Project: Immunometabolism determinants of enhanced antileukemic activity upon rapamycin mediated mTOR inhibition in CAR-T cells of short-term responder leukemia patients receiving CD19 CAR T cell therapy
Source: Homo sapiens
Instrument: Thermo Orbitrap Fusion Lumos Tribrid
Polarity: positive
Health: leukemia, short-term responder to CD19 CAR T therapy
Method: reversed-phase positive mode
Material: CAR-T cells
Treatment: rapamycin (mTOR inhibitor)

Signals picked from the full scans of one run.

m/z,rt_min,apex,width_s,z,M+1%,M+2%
233.1537,13.55,3.1e5,4,-,-,-
310.2015,13.56,5.1e5,3,-,-,-
372.3471,13.56,5.0e5,5,-,-,-
426.3579,13.57,4.4e5,3,-,-,-
534.2556,13.57,4.0e5,3,-,-,-
613.3192,13.57,3.9e5,48,-,-,-
474.2698,13.57,3.4e5,13,-,-,-
137.0597,13.57,3.2e5,75,-,-,-
430.2799,13.57,2.9e5,4,-,-,-
481.2409,13.58,6.1e5,77,-,-,-
407.2420,13.58,4.0e5,72,-,-,-
490.3011,13.58,3.9e5,71,-,-,-
511.2897,13.58,3.3e5,30,-,-,-
221.1902,13.58,3.2e5,14,-,-,-
332.1704,13.58,3.0e5,23,-,-,-
172.1696,13.59,5.3e5,5,-,-,-
481.2784,13.59,4.9e5,109,-,-,-
409.1841,13.59,3.5e5,5,-,-,-
467.2253,13.59,3.4e5,102,-,-,-
509.3096,13.60,2.8e5,11,-,-,-
355.0699,13.61,6.5e5,7,-,-,-
237.1115,13.61,3.8e5,6,-,-,-
429.2097,13.61,3.7e5,32,-,-,-
615.3350,13.62,4.5e5,73,-,-,-
451.2685,13.62,3.7e5,61,-,-,-
381.2628,13.62,3.0e5,11,-,-,-
523.2884,13.63,4.3e5,100,-,-,-
151.1481,13.63,3.9e5,19,-,-,-
674.5046,13.64,1.0e6,6,1,43,-
326.3782,13.64,7.9e5,4,-,-,-
191.1795,13.64,5.8e5,6,-,-,-
541.2987,13.65,6.1e5,92,-,-,-
539.2830,13.65,5.7e5,96,-,-,-
502.2937,13.65,4.1e5,5,-,-,-
402.2850,13.65,3.3e5,6,-,-,-
611.1569,13.66,1.4e6,4,1,31,-
628.1836,13.66,1.3e6,4,-,-,-
383.2429,13.66,5.2e5,72,-,-,-
391.2467,13.66,4.1e5,32,-,-,-
587.3041,13.66,3.6e5,14,-,-,-
392.2643,13.66,3.1e5,5,-,-,-
172.9564,13.66,3.0e5,5,-,-,-
369.2633,13.67,4.5e5,21,-,-,-
183.1744,13.67,3.7e5,5,-,-,-
270.2428,13.68,7.9e5,10,-,-,-
149.0597,13.68,6.6e5,5,-,-,-
460.2697,13.68,5.0e5,4,-,-,-
555.3145,13.68,4.3e5,51,-,-,-
407.2045,13.68,3.6e5,22,-,-,-
371.3269,13.68,3.5e5,3,-,-,-
474.3063,13.68,3.3e5,13,-,-,-
363.2519,13.68,3.2e5,6,-,-,-
387.2376,13.68,2.9e5,8,-,-,-
445.2792,13.68,2.9e5,7,-,-,-
432.2382,13.69,1.7e6,4,1,25,-
378.2122,13.69,1.5e6,6,-,-,-
467.2622,13.69,6.9e5,75,-,-,-
500.2771,13.69,5.4e5,4,-,-,-
337.1048,13.69,4.4e5,3,-,-,-
461.2731,13.69,4.2e5,4,-,-,-
701.5592,13.69,3.5e5,10,-,-,-
393.2263,13.69,3.4e5,14,-,-,-
333.2052,13.69,3.2e5,9,-,-,-
379.1730,13.69,3.2e5,16,-,-,-
729.5907,13.69,2.9e5,18,-,-,-
435.2732,13.69,2.9e5,10,-,-,-
313.2011,13.69,2.8e5,5,-,-,-
335.2199,13.70,1.6e6,14,-,-,-
430.3891,13.70,6.2e5,11,-,-,-
170.0964,13.70,5.5e5,4,-,-,-
402.2487,13.70,4.0e5,80,-,-,-
464.2853,13.70,3.4e5,21,-,-,-
453.2837,13.70,3.2e5,11,-,-,-
403.2318,13.70,3.2e5,23,-,-,-
253.2162,13.70,3.0e5,8,-,-,-
153.1274,13.70,3.0e5,14,-,-,-
277.2162,13.71,5.8e5,11,-,-,-
279.1207,13.71,3.1e5,17,-,-,-
177.0911,13.71,3.0e5,13,-,-,-
288.2536,13.72,5.0e5,4,-,-,-
323.2211,13.72,5.0e5,36,-,-,-
495.2959,13.72,3.3e5,16,-,-,-
117.9595,13.72,3.1e5,8,-,-,-
186.1854,13.73,6.9e5,5,-,-,-
318.2641,13.73,3.6e5,10,-,-,-
348.2381,13.73,3.5e5,25,-,-,-
629.3154,13.73,3.2e5,4,-,-,-
510.2909,13.74,4.3e5,88,-,-,-
359.1680,13.74,3.8e5,107,-,-,-
338.2175,13.74,3.4e5,19,-,-,-
525.3040,13.75,4.9e5,68,-,-,-
305.2099,13.75,3.2e5,7,-,-,-
165.1638,13.75,3.2e5,8,-,-,-
543.2780,13.75,2.9e5,5,-,-,-
288.1962,13.76,3.2e5,3,-,-,-
265.2163,13.77,1.0e6,23,-,-,-
325.2374,13.77,6.7e5,12,-,-,-
298.2744,13.77,3.7e5,3,-,-,-
356.2793,13.77,3.3e5,13,-,-,-
471.2577,13.77,3.2e5,33,-,-,-
229.1436,13.77,3.2e5,56,-,-,-
271.1906,13.77,2.9e5,7,-,-,-
599.3407,13.78,4.1e5,58,-,-,-
283.2268,13.79,5.8e5,15,-,-,-
300.2536,13.79,5.5e5,15,-,-,-
339.2529,13.79,5.1e5,12,-,-,-
465.2839,13.79,4.1e5,72,-,-,-
281.2476,13.79,3.4e5,6,-,-,-
259.1903,13.79,3.3e5,3,-,-,-
100.0139,13.79,3.3e5,4,-,-,-
813.6189,13.79,3.1e5,13,-,-,-
321.1686,13.79,3.0e5,5,-,-,-
299.1856,13.80,3.2e5,11,-,-,-
489.2305,13.81,3.8e5,27,-,-,-
263.1640,13.81,2.8e5,5,-,-,-
382.3163,13.82,1.1e6,5,-,-,-
557.2931,13.82,7.2e5,93,-,-,-
379.2468,13.82,4.0e5,53,-,-,-
103.0753,13.82,4.0e5,3,-,-,-
688.3462,13.83,1.0e6,4,-,-,-
107.0855,13.83,3.1e5,11,-,-,-
464.2858,13.83,3.0e5,4,-,-,-
312.3628,13.84,9.4e5,5,-,-,-
355.2109,13.84,4.2e5,99,-,-,-
253.2163,13.84,3.8e5,11,-,-,-
263.2005,13.84,3.4e5,22,-,-,-
344.2067,13.84,3.0e5,6,-,-,-
221.1174,13.85,4.8e5,37,-,-,-
428.3736,13.85,4.3e5,4,-,-,-
374.2900,13.85,4.2e5,36,-,-,-
371.1014,13.85,3.0e5,4,-,-,-
384.2957,13.86,7.1e5,4,-,-,-
478.3010,13.86,5.1e5,53,-,-,-
384.3108,13.86,4.0e5,17,-,-,-
395.1678,13.86,3.5e5,26,-,-,-
315.1802,13.86,3.4e5,11,-,-,-
244.1544,13.86,3.3e5,49,-,-,-
123.9643,13.87,3.9e5,11,-,-,-
462.3064,13.87,3.5e5,16,-,-,-
583.3457,13.87,3.4e5,23,-,-,-
287.1485,13.87,3.2e5,11,-,-,-
732.5470,13.88,1.2e6,6,1,30,-
299.0621,13.88,6.7e5,4,-,-,-
100.0126,13.88,3.0e5,11,-,-,-
451.2311,13.88,3.0e5,9,-,-,-
297.0828,13.89,1.6e6,5,-,-,-
429.2099,13.89,3.8e5,7,-,-,-
248.0591,13.89,3.7e5,3,-,-,-
291.1951,13.89,3.2e5,11,-,-,-
397.2578,13.89,3.0e5,17,-,-,-
400.3786,13.90,6.0e5,5,-,-,-
427.2687,13.90,4.0e5,59,-,-,-
613.3199,13.90,3.1e5,13,-,-,-
494.2068,13.91,9.1e5,4,-,-,-
444.2956,13.91,3.2e5,5,-,-,-
263.1642,13.91,3.0e5,3,-,-,-
276.1805,13.91,2.8e5,5,-,-,-
271.1904,13.92,3.0e5,8,-,-,-
485.2357,13.93,4.4e5,86,-,-,-
453.2837,13.93,3.2e5,6,-,-,-
379.1730,13.93,3.0e5,7,-,-,-
236.2222,13.94,2.0e6,4,-,-,-
301.1647,13.94,3.8e5,62,-,-,-
423.2742,13.94,3.7e5,36,-,-,-
196.0055,13.94,3.7e5,47,-,-,-
418.2801,13.94,3.5e5,24,-,-,-
185.1173,13.94,3.1e5,7,-,-,-
581.3304,13.95,3.5e5,42,-,-,-
383.2791,13.96,6.1e5,8,-,-,-
800.5798,13.96,5.5e5,49,-,-,-
468.3084,13.96,5.1e5,4,-,-,-
750.5429,13.96,3.9e5,8,-,-,-
388.2328,13.96,3.7e5,11,-,-,-
446.3116,13.96,3.2e5,14,-,-,-
690.5628,13.96,3.0e5,6,-,-,-
172.9564,13.96,2.9e5,5,-,-,-
323.2582,13.97,6.1e5,13,-,-,-
309.2427,13.97,4.9e5,13,-,-,-
507.2941,13.97,4.0e5,18,-,-,-
203.1431,13.97,4.0e5,4,-,-,-
123.9643,13.97,3.8e5,6,-,-,-
555.3148,13.97,3.8e5,13,-,-,-
237.1117,13.97,3.4e5,9,-,-,-
393.2276,13.97,3.1e5,7,-,-,-
405.2631,13.97,3.0e5,7,-,-,-
372.2745,13.97,3.0e5,7,-,-,-
475.2519,13.97,2.8e5,4,-,-,-
537.3045,13.98,3.4e5,20,-,-,-
371.1011,13.98,3.3e5,13,-,-,-
100.0136,13.98,2.8e5,7,-,-,-
327.2531,13.99,9.6e5,8,-,-,-
349.2359,13.99,6.5e5,10,-,-,-
512.8222,13.99,6.4e5,4,-,-,-
372.3106,13.99,4.4e5,11,-,-,-
479.2626,13.99,3.0e5,11,-,-,-
138.9953,13.99,2.9e5,15,-,-,-
490.8172,14.00,1.9e6,4,1,20,45
690.3614,14.00,7.6e5,5,-,-,-
508.8277,14.00,7.2e5,4,-,-,-
402.2852,14.00,3.9e5,6,-,-,-
363.2516,14.00,3.7e5,20,-,-,-
343.2112,14.00,3.2e5,8,-,-,-
330.2277,14.00,3.1e5,4,-,-,-
186.9563,14.01,2.0e6,6,-,-,-
458.4204,14.01,1.8e6,8,1,30,-
149.9560,14.01,1.2e6,4,-,-,-
303.8840,14.01,8.4e5,4,-,-,-
351.2528,14.01,4.8e5,66,-,-,-
488.8219,14.01,4.0e5,2,-,-,-
320.1705,14.01,3.5e5,9,-,-,-
385.2737,14.02,1.0e6,5,1,28,-
548.2747,14.02,5.9e5,4,-,-,-
591.2984,14.02,3.7e5,10,-,-,-
365.1571,14.03,4.0e5,41,-,-,-
233.1537,14.03,3.3e5,4,-,-,-
509.2730,14.03,3.1e5,5,-,-,-
509.3099,14.03,2.9e5,10,-,-,-
255.2319,14.04,7.3e5,11,-,-,-
344.2431,14.04,4.1e5,15,-,-,-
374.2537,14.04,3.4e5,23,-,-,-
315.1802,14.04,3.2e5,14,-,-,-
327.0782,14.05,1.4e6,4,-,-,-
239.2007,14.05,4.4e5,14,-,-,-
237.2214,14.05,4.2e5,9,-,-,-
445.2414,14.05,3.9e5,57,-,-,-
283.1156,14.05,3.8e5,16,-,-,-
184.1121,14.05,3.8e5,3,-,-,-
550.3223,14.05,3.5e5,32,-,-,-
439.1941,14.05,3.5e5,19,-,-,-
256.1544,14.05,3.0e5,24,-,-,-
279.1205,14.05,2.9e5,5,-,-,-
513.2673,14.06,6.2e5,97,-,-,-
345.1521,14.06,5.9e5,118,-,-,-
357.1521,14.06,5.6e5,55,-,-,-
292.1758,14.06,5.0e5,42,-,-,-
416.2646,14.06,4.0e5,14,-,-,-
679.4476,14.06,3.8e5,8,-,-,-
439.2692,14.06,3.6e5,72,-,-,-
138.9952,14.06,3.6e5,8,-,-,-
122.0991,14.06,3.4e5,5,-,-,-
395.2428,14.06,3.3e5,4,-,-,-
338.2174,14.06,3.1e5,7,-,-,-
337.2015,14.07,4.1e5,5,-,-,-
332.1704,14.07,3.9e5,17,-,-,-
185.1173,14.07,3.6e5,3,-,-,-
105.9536,14.07,3.6e5,6,-,-,-
631.3296,14.07,3.5e5,5,-,-,-
163.1481,14.07,3.2e5,13,-,-,-
151.1482,14.07,3.1e5,5,-,-,-
172.9563,14.07,3.0e5,4,-,-,-
524.2744,14.08,1.1e6,4,-,-,-
716.3408,14.08,4.1e5,4,-,-,-
374.2899,14.08,3.5e5,10,-,-,-
421.2588,14.08,3.1e5,5,-,-,-
539.3201,14.09,3.5e5,10,-,-,-
478.2936,14.10,8.6e5,3,1,50,-
342.3002,14.10,6.7e5,6,-,-,-
725.5217,14.10,4.3e5,11,-,-,-
100.0131,14.10,3.3e5,9,-,-,-
116.0526,14.12,9.5e5,136,-,-,-
319.2252,14.12,5.5e5,9,-,-,-
314.2692,14.12,5.3e5,9,-,-,-
321.2423,14.12,5.3e5,19,-,-,-
690.5630,14.12,3.6e5,3,-,-,-
321.1684,14.12,3.5e5,14,-,-,-
421.2207,14.12,3.5e5,8,-,-,-
328.2482,14.12,3.5e5,2,-,-,-
477.2854,14.12,3.0e5,5,-,-,-
790.5880,14.13,9.0e5,6,-,-,-
293.2113,14.13,5.6e5,89,-,-,-
368.3158,14.13,3.8e5,8,-,-,-
439.2697,14.13,3.7e5,11,-,-,-
395.1678,14.13,3.6e5,3,-,-,-
359.2063,14.13,3.5e5,7,-,-,-
388.3060,14.14,4.7e5,17,-,-,-
475.2969,14.14,4.5e5,3,-,-,-
449.2891,14.14,3.8e5,36,-,-,-
411.3106,14.14,3.2e5,11,-,-,-
200.2009,14.15,2.2e6,6,-,-,-
427.2687,14.15,3.2e5,3,-,-,-
692.3406,14.16,1.4e6,5,1,31,-
393.2628,14.16,5.6e5,51,-,-,-
399.2377,14.16,4.9e5,69,-,-,-
340.3937,14.16,4.5e5,4,-,-,-
371.1679,14.16,4.4e5,91,-,-,-
366.2999,14.16,4.3e5,3,-,-,-
490.3013,14.16,4.2e5,8,-,-,-
391.2473,14.16,3.3e5,5,-,-,-
243.1953,14.16,3.1e5,2,-,-,-
269.2112,14.17,1.2e6,5,-,-,-
286.2379,14.17,5.5e5,4,-,-,-
195.1744,14.17,5.0e5,5,-,-,-
489.2308,14.17,4.1e5,22,-,-,-
407.2426,14.17,3.6e5,3,-,-,-
409.2949,14.17,3.4e5,12,-,-,-
444.2282,14.17,3.3e5,5,-,-,-
479.2632,14.17,3.1e5,5,-,-,-
395.2426,14.17,2.9e5,6,-,-,-
471.2584,14.17,2.9e5,14,-,-,-
506.2960,14.18,4.1e5,14,-,-,-
291.1954,14.18,3.9e5,11,-,-,-
211.0965,14.18,3.5e5,10,-,-,-
370.2949,14.18,3.4e5,6,-,-,-
507.3303,14.18,3.2e5,11,-,-,-
457.2046,14.18,3.2e5,4,-,-,-
313.2011,14.18,2.9e5,9,-,-,-
407.2786,14.19,4.9e5,37,-,-,-
137.0597,14.19,4.2e5,19,-,-,-
151.0866,14.19,3.4e5,23,-,-,-
367.2841,14.19,3.2e5,4,-,-,-
309.2425,14.19,3.0e5,5,-,-,-
271.2268,14.20,2.2e6,8,1,20,-
253.2163,14.20,6.4e5,15,-,-,-
474.4151,14.20,4.7e5,4,-,-,-
335.2581,14.20,4.7e5,54,-,-,-
229.1436,14.20,4.0e5,17,-,-,-
379.1730,14.20,3.7e5,8,-,-,-
165.1274,14.20,3.7e5,83,-,-,-
467.2250,14.20,3.5e5,5,-,-,-
225.2216,14.20,3.4e5,3,-,-,-
222.1491,14.20,3.3e5,8,-,-,-
387.2373,14.20,3.2e5,5,-,-,-
393.2271,14.20,3.1e5,8,-,-,-
341.2686,14.20,3.0e5,4,-,-,-
267.1721,14.21,1.7e6,5,-,-,-
387.2896,14.21,1.1e6,5,-,-,-
411.2740,14.21,4.7e5,58,-,-,-
550.2902,14.21,4.1e5,3,-,-,-
815.6966,14.21,3.3e5,6,-,-,-
299.1855,14.21,3.2e5,10,-,-,-
395.3156,14.22,3.0e5,6,-,-,-
204.1383,14.23,1.2e6,4,-,-,-
703.5081,14.23,5.0e5,14,2,95,-
367.2475,14.23,4.6e5,61,-,-,-
196.0056,14.23,4.1e5,14,-,-,-
679.4471,14.23,3.9e5,10,-,-,-
304.2121,14.23,3.4e5,10,-,-,-
279.0932,14.23,3.3e5,8,-,-,-
156.9906,14.24,7.5e5,126,-,-,-
249.1850,14.24,7.1e5,6,-,-,-
494.3242,14.24,5.3e5,20,-,-,-
105.9536,14.24,5.2e5,17,-,-,-
307.1527,14.24,4.8e5,23,-,-,-
555.3151,14.24,3.9e5,15,-,-,-
100.0133,14.25,5.3e5,8,-,-,-
542.2069,14.25,5.0e5,3,-,-,-
371.2052,14.25,4.6e5,94,-,-,-
267.2320,14.25,4.5e5,17,-,-,-
122.0999,14.25,4.2e5,12,-,-,-
465.2466,14.25,4.0e5,13,-,-,-
279.1954,14.25,3.8e5,10,-,-,-
339.2164,14.25,3.7e5,9,-,-,-
371.1012,14.25,3.3e5,4,-,-,-
731.5423,14.25,2.9e5,10,-,-,-
460.3275,14.25,2.9e5,4,-,-,-
437.2543,14.26,3.3e5,18,-,-,-
690.5633,14.26,2.9e5,4,-,-,-
681.4933,14.27,8.0e5,13,1,40,-
241.2164,14.27,6.1e5,12,-,-,-
451.3045,14.27,5.1e5,51,-,-,-
355.0701,14.27,4.9e5,14,-,-,-
427.1943,14.27,4.5e5,15,-,-,-
101.5087,14.27,3.8e5,5,-,-,-
475.2975,14.27,3.4e5,8,-,-,-
391.2839,14.27,3.3e5,14,-,-,-
535.2721,14.27,3.1e5,7,-,-,-
485.2361,14.28,4.1e5,26,-,-,-
495.3293,14.28,4.0e5,9,-,-,-
138.0994,14.28,3.4e5,17,-,-,-
287.1483,14.28,3.2e5,18,-,-,-
554.2878,14.29,2.0e6,4,-,-,-
417.2101,14.29,4.8e5,60,-,-,-
100.0137,14.29,4.4e5,14,-,-,-
415.2322,14.29,4.0e5,19,-,-,-
372.2743,14.29,3.6e5,4,-,-,-
299.0618,14.29,3.2e5,5,-,-,-
374.2902,14.29,3.1e5,7,-,-,-
243.1951,14.29,3.1e5,4,-,-,-
372.3108,14.30,4.9e5,15,-,-,-
344.2067,14.30,4.1e5,12,-,-,-
659.4818,14.31,1.1e6,11,2,83,-
568.3380,14.31,8.2e5,7,-,-,-
357.3001,14.31,6.5e5,8,-,-,-
681.9962,14.31,6.3e5,14,-,-,-
365.2678,14.31,5.5e5,24,-,-,-
379.2836,14.31,4.8e5,33,-,-,-
321.2789,14.31,4.3e5,14,-,-,-
423.2746,14.31,4.2e5,17,-,-,-
507.3303,14.31,3.6e5,9,-,-,-
525.3044,14.31,3.5e5,9,-,-,-
379.2473,14.31,3.5e5,10,-,-,-
537.3051,14.31,3.1e5,5,-,-,-
211.0965,14.31,3.0e5,4,-,-,-
341.2868,14.31,2.9e5,8,-,-,-
163.0753,14.32,9.6e5,7,-,-,-
344.2430,14.32,3.7e5,11,-,-,-
421.2936,14.32,3.3e5,16,-,-,-
145.1012,14.32,3.1e5,37,-,-,-
502.3743,14.32,3.1e5,8,-,-,-
286.1651,14.32,3.1e5,5,-,-,-
